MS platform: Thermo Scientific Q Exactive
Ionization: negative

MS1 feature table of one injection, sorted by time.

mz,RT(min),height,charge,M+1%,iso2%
164.984,2.90,3.9e4,-,-,-
263.012,2.90,3.9e4,-,-,-
151.023,2.90,3.7e4,-,-,-
120.988,2.90,3.1e4,-,-,-
115.004,2.91,1.0e5,-,-,-
216.088,2.91,5.1e4,-,-,-
202.026,2.91,5.0e4,-,-,-
172.958,2.91,3.0e4,-,-,-
165.038,2.92,2.8e5,-,-,-
143.021,2.92,2.2e5,-,-,-
179.038,2.92,1.9e5,-,-,-
246.981,2.92,8.5e4,-,-,-
103.025,2.92,6.3e4,-,-,-
280.978,2.92,3.5e4,-,-,-
182.921,2.92,3.4e4,-,-,-
125.024,2.92,3.3e4,-,-,-
187.107,2.92,3.3e4,-,-,-
220.996,2.92,3.1e4,-,-,-
286.974,2.92,2.8e4,-,-,-
140.036,2.92,2.8e4,-,-,-
244.100,2.93,3.3e5,-,-,-
140.963,2.93,3.2e5,-,-,-
160.935,2.93,1.4e5,-,-,-
88.040,2.93,1.3e5,-,-,-
138.988,2.93,1.2e5,-,-,-
143.991,2.93,1.0e5,-,-,-
243.103,2.93,9.3e4,-,-,-
158.939,2.93,8.3e4,-,-,-
300.106,2.93,6.8e4,-,-,-
307.095,2.93,6.6e4,-,-,-
136.040,2.93,6.6e4,-,-,-
133.051,2.93,5.6e4,-,-,-
305.023,2.93,5.2e4,-,-,-
167.016,2.93,4.5e4,-,-,-
328.078,2.93,4.2e4,-,-,-
144.992,2.93,3.9e4,-,-,-
219.101,2.93,3.9e4,-,-,-
139.040,2.93,2.9e4,-,-,-
146.082,2.94,2.1e5,-,-,-
283.972,2.94,3.3e4,-,-,-
175.025,2.95,1.8e5,-,-,-
199.098,2.95,1.5e5,-,-,-
437.214,2.95,5.4e4,-,-,-
151.051,2.95,3.3e4,-,-,-
72.009,2.95,3.2e4,-,-,-
246.075,2.96,2.9e5,1,13,-
162.056,2.96,1.5e5,1,17,-
151.026,2.96,1.5e5,-,-,-
116.051,2.96,1.1e5,-,-,-
253.031,2.96,8.3e4,-,-,-
285.086,2.96,7.5e4,-,-,-
110.025,2.96,5.1e4,-,-,-
159.939,2.96,5.1e4,-,-,-
199.134,2.96,5.0e4,-,-,-
222.030,2.96,4.4e4,-,-,-
96.962,2.96,3.4e4,-,-,-
95.050,2.96,3.3e4,-,-,-
142.066,2.96,3.1e4,-,-,-
177.077,2.97,9.1e4,-,-,-
185.118,2.97,8.9e4,-,-,-
100.004,2.97,5.9e4,-,-,-
165.069,2.97,4.5e4,-,-,-
216.041,2.97,3.8e4,-,-,-
118.066,2.97,3.6e4,-,-,-
153.017,2.97,3.0e4,-,-,-
234.976,2.98,1.3e5,-,-,-
144.045,2.98,1.1e5,-,-,-
183.103,2.98,9.4e4,-,-,-
181.009,2.98,9.2e4,-,-,-
204.970,2.98,7.2e4,-,-,-
295.050,2.98,6.3e4,-,-,-
165.056,2.98,6.3e4,-,-,-
158.061,2.98,5.1e4,-,-,-
76.012,2.98,3.5e4,-,-,-
98.949,2.98,3.3e4,-,-,-
162.960,2.98,3.0e4,-,-,-
347.171,2.98,2.9e4,-,-,-
137.036,2.99,8.9e4,-,-,-
239.060,2.99,6.3e4,-,-,-
236.971,2.99,5.8e4,-,-,-
105.046,2.99,3.4e4,-,-,-
335.171,2.99,3.3e4,-,-,-
88.998,2.99,3.2e4,-,-,-
118.993,2.99,3.1e4,-,-,-
341.076,2.99,3.1e4,-,-,-
229.144,2.99,2.9e4,-,-,-
79.957,3.00,9.7e4,-,-,-
164.005,3.00,9.4e4,-,-,-
102.020,3.00,6.5e4,-,-,-
218.001,3.00,5.6e4,-,-,-
161.036,3.00,2.9e4,-,-,-
141.071,3.01,2.5e5,-,-,-
208.985,3.02,2.7e5,-,-,-
130.135,3.02,1.5e5,-,-,-
322.069,3.02,1.2e5,-,-,-
241.156,3.02,3.8e4,-,-,-
119.077,3.02,3.2e4,-,-,-
288.014,3.02,2.8e4,-,-,-
169.087,3.03,1.2e5,-,-,-
99.926,3.03,9.9e4,-,-,-
182.922,3.04,6.4e4,-,-,-
191.092,3.04,3.6e4,-,-,-
78.919,3.04,2.8e4,-,-,-
143.916,3.05,7.7e4,-,-,-
83.001,3.05,6.3e4,-,-,-
123.989,3.05,5.7e4,-,-,-
120.988,3.05,4.2e4,-,-,-
127.015,3.05,3.3e4,-,-,-
83.050,3.05,3.1e4,-,-,-
79.957,3.06,3.4e5,-,-,-
140.964,3.06,1.9e5,-,-,-
74.024,3.06,9.6e4,-,-,-
215.104,3.06,4.8e4,-,-,-
105.955,3.06,3.6e4,-,-,-
141.030,3.06,3.3e4,-,-,-
173.956,3.06,3.0e4,-,-,-
134.866,3.07,3.3e5,-,-,-
180.981,3.07,5.6e4,-,-,-
169.051,3.07,4.1e4,-,-,-
531.084,3.07,3.4e4,-,-,-
93.035,3.08,1.0e5,-,-,-
116.035,3.09,2.5e5,-,-,-
384.088,3.09,2.0e5,-,-,-
319.094,3.09,1.4e5,-,-,-
236.976,3.09,8.5e4,-,-,-
229.108,3.09,5.9e4,-,-,-
497.172,3.09,4.4e4,-,-,-
201.088,3.09,3.3e4,-,-,-
113.036,3.09,3.1e4,-,-,-
173.057,3.10,1.3e5,-,-,-
127.077,3.10,1.1e5,-,-,-
149.045,3.10,7.8e4,-,-,-
181.029,3.10,6.9e4,-,-,-
183.066,3.10,6.3e4,-,-,-
173.093,3.10,6.3e4,-,-,-
139.051,3.10,4.5e4,-,-,-
279.095,3.10,4.5e4,-,-,-
177.040,3.10,4.3e4,-,-,-
168.981,3.10,4.2e4,-,-,-
163.061,3.10,3.8e4,-,-,-
135.030,3.11,3.4e5,-,-,-
171.066,3.11,2.9e5,-,-,-
231.099,3.11,2.8e5,1,13,-
350.109,3.11,1.5e5,-,-,-
112.041,3.11,1.1e5,-,-,-
250.068,3.11,1.0e5,-,-,-
143.035,3.11,1.0e5,-,-,-
199.038,3.11,7.8e4,-,-,-
145.062,3.11,5.7e4,-,-,-
215.067,3.11,5.3e4,-,-,-
127.051,3.11,4.0e4,-,-,-
333.043,3.11,3.9e4,-,-,-
196.073,3.11,3.8e4,-,-,-
156.030,3.11,3.7e4,-,-,-
158.020,3.11,3.5e4,-,-,-
170.046,3.11,3.4e4,-,-,-
143.071,3.12,3.3e5,-,-,-
337.044,3.12,3.0e5,-,-,-
71.013,3.12,2.5e5,-,-,-
105.019,3.12,2.4e5,-,-,-
252.055,3.12,2.2e5,-,-,-
201.077,3.12,2.1e5,-,-,-
157.051,3.12,1.9e5,-,-,-
360.071,3.12,1.4e5,-,-,-
203.092,3.12,1.3e5,-,-,-
125.004,3.12,1.3e5,-,-,-
144.030,3.12,1.3e5,-,-,-
349.081,3.12,1.2e5,-,-,-
184.958,3.12,1.2e5,-,-,-
181.014,3.12,1.2e5,-,-,-
527.134,3.12,1.1e5,1,25,-
201.040,3.12,1.1e5,-,-,-
263.113,3.12,1.1e5,-,-,-
233.103,3.12,1.1e5,-,-,-
238.088,3.12,9.9e4,-,-,-
201.113,3.12,9.8e4,-,-,-
200.020,3.12,9.3e4,-,-,-
217.108,3.12,8.9e4,-,-,-
215.056,3.12,7.5e4,-,-,-
278.070,3.12,6.8e4,-,-,-
213.077,3.12,6.5e4,-,-,-
238.091,3.12,6.5e4,-,-,-
227.937,3.12,5.7e4,-,-,-
133.014,3.12,5.1e4,-,-,-
182.997,3.12,4.9e4,-,-,-
142.051,3.12,4.8e4,-,-,-
157.014,3.12,4.8e4,-,-,-
185.045,3.12,4.7e4,-,-,-
475.190,3.12,4.7e4,-,-,-
425.171,3.12,4.5e4,-,-,-
273.098,3.12,4.2e4,-,-,-
126.020,3.12,4.1e4,-,-,-
215.129,3.12,4.0e4,-,-,-
276.055,3.12,3.8e4,-,-,-
250.039,3.12,3.7e4,-,-,-
230.103,3.12,3.6e4,-,-,-
132.030,3.12,3.3e4,-,-,-
418.001,3.12,3.2e4,-,-,-
217.035,3.12,3.1e4,-,-,-
167.046,3.12,3.1e4,-,-,-
122.976,3.13,3.2e5,-,-,-
249.022,3.13,3.0e5,-,-,-
99.006,3.13,3.0e5,-,-,-
125.007,3.13,2.7e5,-,-,-
219.087,3.13,2.1e5,-,-,-
238.039,3.13,1.8e5,-,-,-
154.966,3.13,1.4e5,-,-,-
259.073,3.13,1.4e5,-,-,-
231.087,3.13,1.3e5,-,-,-
150.023,3.13,1.0e5,-,-,-
245.103,3.13,9.6e4,-,-,-
106.981,3.13,9.4e4,-,-,-
114.020,3.13,9.1e4,-,-,-
203.056,3.13,8.9e4,-,-,-
191.020,3.13,8.1e4,-,-,-
207.956,3.13,7.9e4,-,-,-
299.092,3.13,7.6e4,-,-,-
179.056,3.13,7.6e4,-,-,-
221.067,3.13,7.3e4,-,-,-
247.082,3.13,6.8e4,-,-,-
261.098,3.13,6.3e4,-,-,-
231.081,3.13,5.7e4,-,-,-
229.072,3.13,5.1e4,-,-,-
81.953,3.13,4.7e4,-,-,-
231.124,3.13,4.7e4,-,-,-
172.025,3.13,3.9e4,-,-,-
239.023,3.13,3.8e4,-,-,-
141.092,3.13,3.6e4,-,-,-
319.140,3.13,3.5e4,-,-,-
200.986,3.13,3.4e4,-,-,-
227.093,3.13,3.2e4,-,-,-
233.067,3.13,3.2e4,-,-,-
132.992,3.13,2.9e4,-,-,-
169.062,3.13,2.9e4,-,-,-
187.061,3.14,3.1e5,1,9,-
130.040,3.14,3.0e5,-,-,-
144.959,3.14,7.7e4,-,-,-
249.098,3.14,5.9e4,-,-,-
80.965,3.14,5.0e4,-,-,-
199.061,3.14,4.6e4,-,-,-
72.009,3.14,3.6e4,-,-,-
273.000,3.14,3.4e4,-,-,-
243.087,3.14,3.0e4,-,-,-
126.936,3.14,3.0e4,-,-,-
124.051,3.15,3.3e5,-,-,-
265.083,3.15,1.7e5,-,-,-
166.018,3.15,6.5e4,-,-,-
191.056,3.15,6.2e4,-,-,-
111.947,3.15,5.1e4,-,-,-
349.038,3.15,4.6e4,-,-,-
194.997,3.15,3.8e4,-,-,-
245.066,3.15,3.5e4,-,-,-
310.996,3.15,3.1e4,-,-,-
128.045,3.15,3.1e4,-,-,-
114.936,3.16,2.1e5,-,-,-
96.960,3.16,1.7e5,-,-,-
217.072,3.16,9.3e4,-,-,-
182.009,3.16,6.6e4,-,-,-
209.012,3.16,5.2e4,-,-,-
257.103,3.16,4.3e4,-,-,-
113.989,3.16,3.9e4,-,-,-
307.140,3.16,3.6e4,-,-,-
125.024,3.16,3.4e4,-,-,-
223.028,3.16,3.0e4,-,-,-
173.045,3.17,1.9e5,-,-,-
140.035,3.17,1.4e5,-,-,-
210.008,3.17,6.4e4,-,-,-
225.022,3.17,4.6e4,-,-,-
137.987,3.17,3.6e4,-,-,-
158.127,3.17,3.5e4,-,-,-
228.088,3.17,3.4e4,-,-,-
259.082,3.17,3.3e4,-,-,-
146.082,3.17,2.8e4,-,-,-
136.892,3.18,1.3e5,-,-,-
184.025,3.18,8.6e4,-,-,-
83.001,3.18,7.3e4,-,-,-
220.028,3.18,5.0e4,-,-,-
120.987,3.18,4.7e4,-,-,-
371.020,3.18,4.6e4,-,-,-
135.895,3.18,4.0e4,-,-,-
76.970,3.18,3.3e4,-,-,-
166.984,3.18,3.1e4,-,-,-
268.050,3.18,2.9e4,-,-,-
418.325,3.18,2.8e4,-,-,-
158.009,3.19,1.6e5,-,-,-
96.046,3.19,9.5e4,-,-,-
138.971,3.19,9.1e4,-,-,-
246.005,3.19,8.4e4,-,-,-
166.996,3.19,7.1e4,-,-,-
100.040,3.19,3.7e4,-,-,-
99.045,3.20,1.5e5,-,-,-
177.092,3.20,4.2e4,-,-,-
279.233,3.20,3.6e4,-,-,-
175.061,3.21,2.6e5,-,-,-
254.034,3.21,8.9e4,-,-,-
144.959,3.21,7.2e4,-,-,-
339.200,3.21,5.7e4,-,-,-
101.057,3.21,3.5e4,-,-,-
405.213,3.21,2.9e4,-,-,-
168.030,3.21,2.9e4,-,-,-
145.071,3.22,8.5e4,-,-,-
233.155,3.22,7.4e4,-,-,-
326.188,3.22,7.0e4,-,-,-
269.212,3.22,6.9e4,-,-,-
83.001,3.22,6.3e4,-,-,-
85.004,3.22,3.4e4,-,-,-
313.993,3.22,3.2e4,-,-,-
170.082,3.22,3.0e4,-,-,-
171.103,3.23,2.7e5,1,11,-
297.153,3.23,2.2e5,-,-,-
202.072,3.23,1.1e5,-,-,-
430.390,3.23,7.1e4,-,-,-
229.992,3.23,6.5e4,-,-,-
292.011,3.23,4.8e4,-,-,-
271.119,3.23,3.6e4,-,-,-
287.150,3.23,3.2e4,-,-,-
327.181,3.23,3.2e4,-,-,-
154.051,3.23,2.8e4,-,-,-
284.267,3.24,1.6e5,-,-,-
265.075,3.24,1.5e5,-,-,-
166.996,3.24,8.0e4,-,-,-
180.034,3.24,5.2e4,-,-,-
211.134,3.24,5.1e4,-,-,-
95.980,3.24,4.6e4,-,-,-
227.129,3.24,3.3e4,-,-,-
315.181,3.24,3.1e4,-,-,-
183.963,3.24,3.1e4,-,-,-
313.165,3.24,3.1e4,-,-,-
283.164,3.24,3.0e4,-,-,-
519.347,3.24,3.0e4,-,-,-
123.045,3.24,2.9e4,-,-,-
245.139,3.24,2.9e4,-,-,-
131.084,3.25,1.8e5,-,-,-
131.071,3.25,1.8e5,-,-,-
192.105,3.25,4.0e4,-,-,-
141.030,3.25,3.1e4,-,-,-
94.030,3.26,7.2e4,-,-,-
120.988,3.26,4.2e4,-,-,-
162.049,3.26,4.1e4,-,-,-
112.052,3.26,3.8e4,-,-,-
141.071,3.27,1.4e5,-,-,-
109.041,3.27,1.4e5,-,-,-
293.176,3.27,1.3e5,-,-,-
140.964,3.27,1.2e5,-,-,-
156.998,3.27,8.0e4,-,-,-
243.124,3.27,8.0e4,-,-,-
123.964,3.27,7.1e4,-,-,-
269.249,3.27,3.3e4,-,-,-
181.135,3.28,7.6e4,-,-,-
236.096,3.28,5.1e4,-,-,-
165.067,3.28,3.1e4,-,-,-
226.075,3.29,8.4e4,-,-,-
158.072,3.29,3.8e4,-,-,-
361.187,3.29,3.4e4,-,-,-
130.041,3.30,1.5e5,-,-,-
257.139,3.30,4.2e4,-,-,-
132.094,3.31,9.8e4,-,-,-
86.025,3.32,5.8e4,-,-,-
176.984,3.32,3.4e4,-,-,-
114.936,3.33,1.9e5,-,-,-
87.045,3.33,1.7e5,-,-,-
105.046,3.33,4.7e4,-,-,-
325.184,3.34,3.2e5,-,-,-
281.248,3.34,9.9e4,-,-,-
142.998,3.34,5.8e4,-,-,-
213.094,3.34,5.8e4,-,-,-
119.947,3.34,5.1e4,-,-,-
213.186,3.34,4.7e4,-,-,-
146.054,3.34,3.7e4,-,-,-
188.046,3.34,3.6e4,-,-,-
139.040,3.34,2.9e4,-,-,-
419.229,3.34,2.9e4,-,-,-
82.030,3.35,1.5e5,-,-,-
348.087,3.35,8.8e4,-,-,-
181.966,3.35,8.6e4,-,-,-
299.202,3.35,7.6e4,-,-,-
301.217,3.35,7.5e4,-,-,-
185.155,3.35,5.9e4,-,-,-
271.228,3.35,4.7e4,-,-,-
193.108,3.35,4.2e4,-,-,-
295.264,3.35,3.2e4,-,-,-
349.187,3.35,3.0e4,-,-,-
110.976,3.35,2.9e4,-,-,-
199.170,3.36,2.3e5,-,-,-
297.243,3.36,8.5e4,-,-,-
98.949,3.36,4.3e4,-,-,-
242.078,3.36,3.8e4,-,-,-
375.202,3.36,3.3e4,-,-,-
130.041,3.37,2.9e5,-,-,-
155.108,3.37,3.8e4,-,-,-
298.156,3.37,3.8e4,-,-,-
260.122,3.37,2.9e4,-,-,-
227.202,3.37,9.4e4,-,-,-
312.172,3.37,7.8e4,-,-,-
161.936,3.37,5.0e4,-,-,-
402.359,3.37,4.8e4,-,-,-
241.156,3.37,4.2e4,-,-,-
130.071,3.37,4.1e4,-,-,-
118.030,3.37,3.7e4,-,-,-
294.094,3.37,3.4e4,-,-,-
